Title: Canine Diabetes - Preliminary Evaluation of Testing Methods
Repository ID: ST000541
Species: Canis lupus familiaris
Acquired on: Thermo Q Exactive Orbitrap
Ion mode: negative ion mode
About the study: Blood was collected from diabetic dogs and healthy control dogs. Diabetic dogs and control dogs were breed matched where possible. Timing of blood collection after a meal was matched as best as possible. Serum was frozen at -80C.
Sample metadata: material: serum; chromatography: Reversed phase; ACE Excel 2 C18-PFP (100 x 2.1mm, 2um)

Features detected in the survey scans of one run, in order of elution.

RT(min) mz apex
0.06 217.0591 1.5e5
0.06 179.0193 1.4e5
0.06 82.0406 1.4e5
0.06 212.0438 1.4e5
0.06 218.0424 1.4e5
0.06 226.0597 1.3e5
0.06 203.0318 1.3e5
0.06 169.0479 1.3e5
0.06 198.0534 1.3e5
0.06 172.0380 1.3e5
0.06 201.0642 1.3e5
0.06 178.0371 1.2e5
0.06 200.0328 1.2e5
0.06 176.0215 1.2e5
0.06 183.0425 1.1e5
0.06 228.0389 1.1e5
0.06 201.0531 1.1e5
0.06 215.0435 1.1e5
0.06 213.0644 1.0e5
0.06 229.0591 1.0e5
0.06 242.0548 9.9e4
0.06 163.0267 9.3e4
0.06 214.0483 8.9e4
0.06 220.0702 8.6e4
0.06 78.9183 8.6e4
0.06 243.0496 8.5e4
0.06 211.0485 8.4e4
0.06 245.0654 8.2e4
0.06 200.0690 8.1e4
0.06 216.0751 8.0e4
0.06 216.0638 7.9e4
0.06 199.0375 7.9e4
0.06 80.9163 7.7e4
0.06 190.0375 7.4e4
0.06 242.0655 7.4e4
0.06 95.0361 7.4e4
0.06 175.0264 7.3e4
0.06 176.0582 6.7e4
0.06 241.0706 6.7e4
0.06 212.0326 6.6e4
0.06 227.0435 6.5e4
0.06 228.0639 6.4e4
0.06 173.0470 6.2e4
0.06 230.0428 5.5e4
0.06 244.0700 5.4e4
0.06 229.0706 5.4e4
0.06 245.0534 5.3e4
0.06 187.0736 5.1e4
0.06 235.0815 4.4e4
0.06 177.0420 4.3e4
0.06 197.0305 3.8e4
0.06 109.0407 4.1e5
0.06 84.9507 3.2e5
0.06 165.0412 3.1e5
0.06 802.5605 3.1e5
0.06 110.0360 2.9e5
0.06 149.9945 2.1e5
0.06 148.0516 1.7e5
0.06 163.0627 1.7e5
0.06 123.0564 1.1e5
0.06 159.0676 1.1e5
0.06 249.9643 9.6e4
0.06 171.0677 8.7e4
0.06 181.9766 7.1e4
0.06 186.0785 6.9e4
0.06 162.9825 6.3e4
0.06 109.0043 6.2e4
0.06 168.9896 4.1e4
0.06 190.0735 3.8e4
0.06 217.0478 3.7e4
0.07 192.9286 4.6e5
0.07 109.9860 3.6e5
0.07 146.9234 3.5e5
0.07 394.8908 3.0e5
0.07 118.9272 2.7e5
0.07 134.8948 2.5e5
0.07 99.9255 2.1e5
0.07 163.8976 2.0e5
0.07 194.9243 1.7e5
0.07 252.9036 1.7e5
0.07 129.9759 1.6e5
0.07 260.9162 1.6e5
0.07 328.9040 1.6e5
0.07 148.9189 1.4e5
0.07 216.8537 1.3e5
0.07 320.8887 1.2e5
0.07 141.9239 1.2e5
0.07 396.8913 1.1e5
0.07 330.8992 6.7e4
0.07 262.9116 6.1e4
0.07 162.0673 6.0e4
0.07 318.8725 4.9e4
0.07 257.9188 4.4e4
0.07 104.9289 3.5e4
0.07 258.9158 4.7e5
0.07 326.9034 3.6e5
0.07 310.9312 2.9e5
0.07 128.9598 2.0e5
0.07 134.8655 1.9e5
0.07 378.9184 1.6e5
0.07 143.9238 1.5e5
0.07 121.0296 1.4e5
0.07 123.9021 1.4e5
0.07 113.9808 1.2e5
0.07 140.9862 1.1e5
0.07 264.9345 8.4e4
0.07 137.0241 8.3e4
0.07 332.9219 7.8e4
0.07 248.8873 6.5e4
0.07 213.0543 6.4e4
0.07 300.9030 5.3e4
0.07 336.8585 5.3e4
0.07 256.9204 4.5e4
0.08 125.0357 2.6e5
0.08 152.9786 2.5e5
0.08 178.9778 2.5e5
0.08 107.0251 2.5e5
0.08 111.0200 2.0e5
0.08 164.9571 2.0e5
0.08 102.9488 1.9e5
0.08 132.8679 1.9e5
0.08 231.9316 1.8e5
0.08 184.9291 1.7e5
0.08 140.0467 1.5e5
0.08 152.0466 1.5e5
0.08 123.0201 1.4e5
0.08 240.9110 1.2e5
0.08 121.0408 1.2e5
0.08 308.8640 1.1e5
0.08 136.9099 1.1e5
0.08 164.0468 1.0e5
0.08 127.0514 1.0e5
0.08 137.0357 9.9e4
0.08 255.9162 9.7e4
0.08 150.9829 8.7e4
0.08 140.9394 8.5e4
0.08 95.0248 8.4e4
0.08 177.8999 7.5e4
0.08 186.9321 7.4e4
0.08 207.9313 6.8e4
0.08 99.9488 6.6e4
0.08 136.8629 6.3e4
0.08 97.0404 5.9e4
0.08 185.9334 5.8e4
0.08 299.9192 4.7e4
0.08 388.8756 4.5e4
0.08 82.0294 4.4e4
0.08 145.9312 3.6e4
0.08 141.9436 3.4e4
0.08 130.0146 3.9e5
0.08 84.0087 2.6e5
0.08 114.0196 1.7e5
0.08 124.0278 1.4e5
0.08 99.0197 1.2e5
0.08 98.0245 1.1e5
0.08 155.9915 1.1e5
0.08 102.0195 9.7e4
0.08 157.0255 6.7e4
0.08 139.0151 6.2e4
0.08 126.0197 5.2e4
0.08 86.0243 4.5e4
0.08 188.9128 3.3e5
0.08 103.0034 2.8e5
0.08 199.9813 9.7e4
0.08 254.8845 5.9e4
0.08 216.9393 4.0e4
0.08 231.8946 3.7e4
0.09 232.9027 3.6e5
0.09 185.9131 1.9e5
0.09 344.8798 8.5e4
0.09 171.9106 7.6e4
0.09 229.9159 7.5e4
0.09 178.8840 1.7e5
0.09 180.8810 6.0e4
0.09 227.9005 5.7e4
0.10 101.0243 1.2e5
0.10 72.0085 3.3e4
0.10 105.0191 4.9e4
0.10 197.0222 4.6e4
0.10 164.9272 3.2e5
0.10 164.8360 1.7e5
0.10 80.9744 1.6e5
0.10 166.9243 9.6e4
0.10 113.0242 4.8e4
0.10 205.8396 3.5e4
0.12 146.9466 1.7e5
0.12 115.9909 4.1e4
0.12 154.8986 3.8e4
0.12 158.8468 3.6e4
0.13 197.8080 1.4e5
0.13 195.8109 1.2e5
0.13 199.8050 7.5e4
0.13 255.8220 6.9e4
0.13 128.0354 5.3e4
0.13 201.0150 3.8e4
0.13 207.8368 3.3e4
0.14 92.0250 4.3e5
0.14 103.0146 1.7e5
0.14 136.9323 5.4e4
0.14 97.0039 5.3e4
